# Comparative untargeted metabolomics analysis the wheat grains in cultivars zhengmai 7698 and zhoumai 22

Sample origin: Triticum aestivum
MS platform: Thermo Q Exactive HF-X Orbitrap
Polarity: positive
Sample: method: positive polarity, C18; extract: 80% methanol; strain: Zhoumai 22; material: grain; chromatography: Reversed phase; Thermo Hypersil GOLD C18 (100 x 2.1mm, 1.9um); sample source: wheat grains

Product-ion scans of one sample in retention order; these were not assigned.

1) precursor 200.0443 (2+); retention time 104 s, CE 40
above 70% of base peak	141.050
30-70%	156.074
10-30%	55.935	84.045	85.029	96.053	98.976	124.048	140.047	164.107	183.113	183.912	201.923	217.603
below 10%	72.081	74.097	100.076	110.975	144.958	158.975	170.997	182.053

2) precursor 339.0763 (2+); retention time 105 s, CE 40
above 70% of base peak	272.065
10-30%	182.033	191.039	219.214	272.566	279.001
below 10%	55.055	57.034	69.071	85.029	97.028	146.023	158.997	160.975	170.998	176.969	200.045	201.009	218.981	236.991	261.027	263.059

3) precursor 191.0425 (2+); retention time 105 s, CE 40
above 70% of base peak	148.076
30-70%	56.966	114.984	130.979	145.967	176.998	177.956
10-30%	55.935	72.938	88.022	90.948	100.991	105.935	144.959	145.065	148.990	149.961	158.975	162.969	163.977	176.983	214.880

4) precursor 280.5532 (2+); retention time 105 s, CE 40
above 70% of base peak	85.029	127.039	277.001
30-70%	69.034	97.029	145.050	234.990	262.128	279.001
10-30%	57.034	132.958	170.974	174.969	186.969	198.969	213.593	216.123	216.980	218.979	236.990	244.118	337.022

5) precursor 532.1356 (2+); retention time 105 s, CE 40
above 70% of base peak	85.029	127.039	277.000
30-70%	145.050	198.970	217.507	279.000	397.042
10-30%	97.029	163.060	174.969	186.969	216.979	217.481	234.990	276.004	278.005	279.552	300.966	307.011	337.019	559.093

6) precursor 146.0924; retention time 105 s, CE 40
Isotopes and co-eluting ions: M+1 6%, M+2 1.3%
above 70% of base peak	62.397
30-70%	58.338	61.175	77.018	101.007

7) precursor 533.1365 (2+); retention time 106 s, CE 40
above 70% of base peak	279.001
30-70%	85.029	127.039	145.050	213.596	236.990
10-30%	97.029	163.060	188.970	200.970	213.555	218.980	221.577	276.999	291.001	300.960	339.022	399.043	561.096
below 10%	221.598	280.003	309.012

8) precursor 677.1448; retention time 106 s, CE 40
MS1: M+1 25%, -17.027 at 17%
above 70% of base peak	261.028	321.049
30-70%	97.983	170.997	182.998	184.161	197.830	201.008	219.019	279.039	363.833	423.079

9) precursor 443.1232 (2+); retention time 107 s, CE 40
above 70% of base peak	272.065
10-30%	182.034	191.039	200.044	272.567	362.097
below 10%	85.029	97.029	127.039	146.023	158.997	161.028	170.997	191.541	201.007	219.017	220.610	261.027	277.001	281.070	362.597	443.124

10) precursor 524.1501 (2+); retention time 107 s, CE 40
above 70% of base peak	272.065	443.123
30-70%	182.034	191.039	362.098	524.150
10-30%	85.029	97.029	127.039	145.049	182.081	182.997	200.045	201.008	219.018	261.028	272.567	353.091	443.626
below 10%	136.062	321.048	434.117

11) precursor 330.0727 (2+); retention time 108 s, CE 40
above 70% of base peak	330.072
10-30%	216.592	235.048
below 10%	57.034	69.034	73.029	74.061	97.029	98.975	110.071	152.033	169.026	201.030	216.617	237.031	285.050	300.943	300.976	312.063	313.046	313.114	440.790

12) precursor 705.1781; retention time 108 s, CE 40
above 70% of base peak	705.181
30-70%	300.944	300.987
10-30%	248.191

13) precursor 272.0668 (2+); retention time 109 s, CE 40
above 70% of base peak	191.039	272.065
30-70%	182.034	200.044
10-30%	57.034	73.029	85.029	97.029	98.976	119.018	146.023	158.997	161.028	170.997	201.007	219.018	261.029	263.060
below 10%	69.034	127.039	182.997	191.541

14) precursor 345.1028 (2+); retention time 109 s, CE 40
above 70% of base peak	264.076
30-70%	85.029	127.040	215.682	245.051	255.071	264.578
10-30%	57.034	69.034	97.029	145.050	174.046	183.051	183.069	185.030	215.708	227.040	229.156	246.052	265.077	300.961	364.047

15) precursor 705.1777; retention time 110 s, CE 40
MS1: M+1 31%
above 70% of base peak	220.791	705.184
10-30%	201.008	279.040	300.956	381.074	423.081	543.124

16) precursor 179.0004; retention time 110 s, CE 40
above 70% of base peak	76.022
30-70%	132.980
10-30%	58.996	74.953	84.960	90.948	116.017	118.943	136.953	144.012	147.044	150.990	161.060	162.022
below 10%	56.943	72.938	91.055	102.969	103.940	104.964	119.049	133.065

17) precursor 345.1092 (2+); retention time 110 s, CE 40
above 70% of base peak	264.077
30-70%	85.029	127.040	216.054	245.051	255.072
10-30%	57.034	69.034	73.029	97.029	145.050	155.019	174.046	183.051	183.069	185.031	216.027	246.054	264.579	265.077	300.969
below 10%	229.156

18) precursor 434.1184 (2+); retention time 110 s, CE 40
above 70% of base peak	215.261	353.092
30-70%	85.029	110.060	182.034	191.039	263.060	272.065
10-30%	62.395	69.034	97.029	131.018	170.997	201.007	219.019	272.113	300.974	353.594
below 10%	87.893	114.755	257.150	272.573

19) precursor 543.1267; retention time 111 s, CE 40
above 70% of base peak	543.132
10-30%	215.943	381.078
below 10%	127.054	136.062	182.996	201.007	215.971	261.029	279.037	300.954	312.165	321.051	394.887	423.083	429.044

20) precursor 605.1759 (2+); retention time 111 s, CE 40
above 70% of base peak	353.093
30-70%	191.039	221.582	272.066	300.957
10-30%	99.976	158.678	170.033	182.032	221.603	318.330	364.832	959.271

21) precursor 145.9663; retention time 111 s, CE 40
above 70% of base peak	62.379
30-70%	52.113	63.067	66.136	73.732	81.288	89.876

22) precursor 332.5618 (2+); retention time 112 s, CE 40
above 70% of base peak	123.056	136.062	152.071
30-70%	170.081	215.875
10-30%	97.029	108.081	124.040	134.060	300.960	314.123	428.036
below 10%	62.389	63.115	69.034	85.029	106.028	153.074	208.883	232.083	348.070	396.438

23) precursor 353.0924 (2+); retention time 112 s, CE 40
above 70% of base peak	272.065	353.092
30-70%	182.034	191.039
10-30%	57.034	85.029	127.039	200.044	201.007	219.018	261.028	263.060	272.567
below 10%	69.034	97.029	98.976	131.018	140.023	146.023	158.997	170.997	182.997

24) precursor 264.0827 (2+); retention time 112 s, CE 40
above 70% of base peak	118.086	122.071
30-70%	119.090
10-30%	144.048	146.092	147.096	245.050
below 10%	57.034	72.938	73.029	81.045	84.045	85.029	97.029	127.039	130.050	174.045	183.051	185.030	191.972	300.942	300.986

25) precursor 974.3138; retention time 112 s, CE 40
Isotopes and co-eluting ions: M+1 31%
above 70% of base peak	217.659
30-70%	217.685	300.952
10-30%	68.648	102.341	115.750	224.268	303.494	742.211

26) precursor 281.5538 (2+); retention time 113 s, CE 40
above 70% of base peak	69.071	83.086	85.029	97.102	208.883	226.894	279.002
30-70%	55.055	57.071	69.034	71.086	81.070	95.086	97.029	127.039	216.440	236.878	238.986	247.242	254.889	263.132	265.253

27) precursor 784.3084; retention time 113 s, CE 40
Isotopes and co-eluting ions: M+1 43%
above 70% of base peak	184.074	300.956
10-30%	66.960	125.000	276.756	303.962	304.934	602.604	710.394

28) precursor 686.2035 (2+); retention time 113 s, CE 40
above 70% of base peak	220.093	353.092
30-70%	300.967
10-30%	110.246	141.999	182.033	186.560	191.039	220.205	353.593	807.367

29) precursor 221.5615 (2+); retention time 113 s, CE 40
above 70% of base peak	58.066
30-70%	104.107
below 10%	55.935	72.938	74.061	90.948	105.935	135.945	146.060	148.076	149.961	160.076	161.961	175.977	176.071	179.972	189.955	193.159	194.012	204.087	207.967	300.965

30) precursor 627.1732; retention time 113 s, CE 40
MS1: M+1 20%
above 70% of base peak	627.171
30-70%	218.117	218.144	305.084
10-30%	61.089	242.858	289.993	300.960	437.127
below 10%	93.113	103.849

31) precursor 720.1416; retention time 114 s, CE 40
above 70% of base peak	300.953
30-70%	275.994	277.001	300.989	546.425	639.921
10-30%	106.944	394.199

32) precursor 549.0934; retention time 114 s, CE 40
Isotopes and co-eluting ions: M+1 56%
above 70% of base peak	300.967
30-70%	369.032
10-30%	54.041	66.031	79.944	113.935	125.063	160.996	194.979	255.743	267.001	387.040	390.935

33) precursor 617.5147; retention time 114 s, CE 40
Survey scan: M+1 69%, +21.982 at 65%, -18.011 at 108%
above 70% of base peak	617.511
30-70%	300.944
10-30%	67.055	68.089	74.084	81.071	94.926	95.086	121.100	140.914	153.868	226.061	305.907

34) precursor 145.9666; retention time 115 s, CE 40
above 70% of base peak	62.383
30-70%	50.392	51.173	53.400	54.278	66.720	132.974

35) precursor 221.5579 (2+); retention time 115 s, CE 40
above 70% of base peak	58.066
10-30%	104.107
below 10%	55.935	72.938	74.061	90.948	105.935	118.943	121.064	135.945	148.076	149.961	160.076	161.961	175.976	176.071	179.972	193.159	194.012	204.086	207.966	217.221

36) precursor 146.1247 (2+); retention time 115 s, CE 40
above 70% of base peak	217.324
10-30%	62.778	68.600	74.410	249.948	256.033

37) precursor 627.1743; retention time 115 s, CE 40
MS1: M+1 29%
above 70% of base peak	215.074
30-70%	300.964	305.086	627.170
10-30%	68.040	79.999	147.899	306.883	385.685	437.126	478.323	522.304	528.187
below 10%	53.969

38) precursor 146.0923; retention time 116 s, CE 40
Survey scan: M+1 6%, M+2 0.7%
above 70% of base peak	62.346

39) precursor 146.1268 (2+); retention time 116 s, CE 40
above 70% of base peak	220.864
30-70%	58.215	62.349	218.511	220.840	226.466
10-30%	73.499	110.068	121.634	137.741	149.744	157.484	169.398	261.904

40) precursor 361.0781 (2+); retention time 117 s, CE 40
above 70% of base peak	85.029	127.039	277.001
30-70%	69.034	97.029	145.049	198.969	215.109	234.990	258.985
10-30%	132.958	212.979	215.083	216.980	271.047	279.001	280.052	300.960	337.020	379.029	380.020	397.042

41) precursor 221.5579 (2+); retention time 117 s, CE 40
above 70% of base peak	58.066
10-30%	104.107
below 10%	55.935	59.069	72.937	74.061	90.948	105.935	111.080	121.065	135.945	146.060	148.076	149.961	160.076	161.961	163.976	175.977	179.971	194.012	207.967	215.302

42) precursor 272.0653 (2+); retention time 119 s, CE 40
above 70% of base peak	191.039	272.065
30-70%	176.024	182.034	200.044	215.658
10-30%	57.034	73.029	85.029	97.029	98.976	110.013	146.024	158.013	158.997	170.997	182.997	203.884	216.891	219.018	263.061	300.957

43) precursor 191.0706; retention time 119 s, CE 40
above 70% of base peak	148.076	177.957
30-70%	90.948	105.935	114.984	130.979	144.958	145.967	149.961	162.969	163.977	176.985	191.070
10-30%	55.935	56.943	70.959	72.938	83.930	116.964	132.959	148.990	158.974

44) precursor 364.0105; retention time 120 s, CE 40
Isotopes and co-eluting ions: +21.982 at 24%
above 70% of base peak	203.053
30-70%	152.057	185.042	260.984	288.979
10-30%	131.941	217.846	217.873	232.989	346.037	364.008
below 10%	145.956	149.951	171.973	186.983	214.980	215.964	234.970	235.950	300.957	304.052	350.059

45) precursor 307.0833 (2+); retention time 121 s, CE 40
above 70% of base peak	76.022	179.048
30-70%	84.045	162.022
10-30%	116.017	130.050	142.032	144.011	233.059
below 10%	58.996	86.990	170.027	187.054	215.049	245.059	290.081	291.064

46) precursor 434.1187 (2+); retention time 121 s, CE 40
above 70% of base peak	353.093
30-70%	182.033	191.039	214.270	272.065	434.114
10-30%	85.029	182.997	200.045	201.008	214.308	219.019	221.580	221.602	300.968	353.139	353.594
below 10%	97.029	152.987	170.998	261.028	263.561

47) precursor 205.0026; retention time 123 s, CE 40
above 70% of base peak	58.066
below 10%	60.045	76.022	108.081	118.087	145.967	146.060	159.081	177.957	190.996	191.972

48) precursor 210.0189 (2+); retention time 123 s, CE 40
above 70% of base peak	129.018	149.961
30-70%	105.935	147.029	157.013	166.048	167.972	175.024
10-30%	55.935	72.938	90.948	123.945	130.980	131.515	139.003	144.958	162.969	183.913	193.034	201.923	216.032	216.058

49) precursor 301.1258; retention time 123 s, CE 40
above 70% of base peak	286.048
30-70%	51.941	70.066	130.982	133.150	145.829	196.994	258.053	273.032
10-30%	213.052

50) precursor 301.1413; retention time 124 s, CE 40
above 70% of base peak	301.142
10-30%	130.982	258.054	273.028	286.046
below 10%	50.989	70.066	108.952	118.958	151.104	196.992

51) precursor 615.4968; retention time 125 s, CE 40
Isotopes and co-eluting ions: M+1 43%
above 70% of base peak	214.216
30-70%	615.496
10-30%	300.973
below 10%	328.334

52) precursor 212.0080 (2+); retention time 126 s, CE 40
above 70% of base peak	101.997	156.997	180.000
30-70%	98.013	110.060	111.002	111.092	134.005	144.008	158.996	216.972
10-30%	89.008	92.992	103.039	125.000	135.002	147.992	166.087	177.007	189.005	216.998	300.959

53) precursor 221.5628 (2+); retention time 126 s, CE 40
above 70% of base peak	58.066
10-30%	104.107
below 10%	55.935	59.069	72.938	74.061	90.948	105.935	111.081	145.966	148.076	160.076	161.961	163.977	175.977	189.993	207.967

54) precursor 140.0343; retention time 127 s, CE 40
above 70% of base peak	125.024
30-70%	51.826	55.442	62.384	73.701	80.946	114.789	136.653

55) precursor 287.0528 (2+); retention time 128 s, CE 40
above 70% of base peak	287.054
30-70%	215.238	215.265
10-30%	55.935	62.396	69.034	70.066	72.938	81.034	84.045	85.029	98.976	140.950	153.018	155.975	206.027	259.986	300.944	300.981	484.886
below 10%	51.941	416.951

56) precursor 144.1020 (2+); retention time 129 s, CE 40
above 70% of base peak	216.606
30-70%	84.960
10-30%	62.380	72.938	85.124	117.796	148.683	159.794	164.789	242.141

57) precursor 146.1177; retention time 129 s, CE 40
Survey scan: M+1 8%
above 70% of base peak	129.019
30-70%	68.998	87.008
10-30%	90.948	119.049

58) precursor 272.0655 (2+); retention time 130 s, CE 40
above 70% of base peak	191.039	272.064
30-70%	73.029	158.013	176.023	182.034	200.045	216.593	243.990
10-30%	57.034	85.029	98.976	146.023	158.997	194.034	202.912	203.884	216.619	216.891	219.018	244.014	300.954

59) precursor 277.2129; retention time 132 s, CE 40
above 70% of base peak	124.991	143.001
30-70%	56.965	72.938	84.960	147.982	160.133	161.012	165.992	205.002	205.987	223.012	248.992	267.002
10-30%	55.935	90.948	98.976	129.971	144.981	186.991	208.884	231.966

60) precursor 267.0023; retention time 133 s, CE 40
above 70% of base peak	136.062
below 10%	56.966	84.960	98.976	116.948	122.072	124.991	132.979	134.959	143.001	160.975	161.013	180.890	194.979	205.002	208.884	215.270	223.013	226.895	248.992	253.881	267.004

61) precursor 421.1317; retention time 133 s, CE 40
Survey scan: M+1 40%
above 70% of base peak	421.132
below 10%	72.938	90.948	130.979	132.958	148.989	158.974	180.888	202.966	208.884	220.921	222.898	259.079	286.238	300.858	300.962	358.917	411.810

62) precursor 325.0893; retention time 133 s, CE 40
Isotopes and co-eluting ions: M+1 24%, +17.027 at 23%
above 70% of base peak	325.090
10-30%	85.029	97.028	300.980
below 10%	59.902	72.938	84.071	96.969	161.960	195.079	220.868	300.946

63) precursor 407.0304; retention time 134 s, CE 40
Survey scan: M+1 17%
above 70% of base peak	145.034	215.017
30-70%	127.024	195.051	213.060	389.018
10-30%	117.040	119.019	135.051	157.071	159.051	185.066	189.025	201.061	211.045	239.039	257.050	300.948	300.981	301.040	371.011	407.031
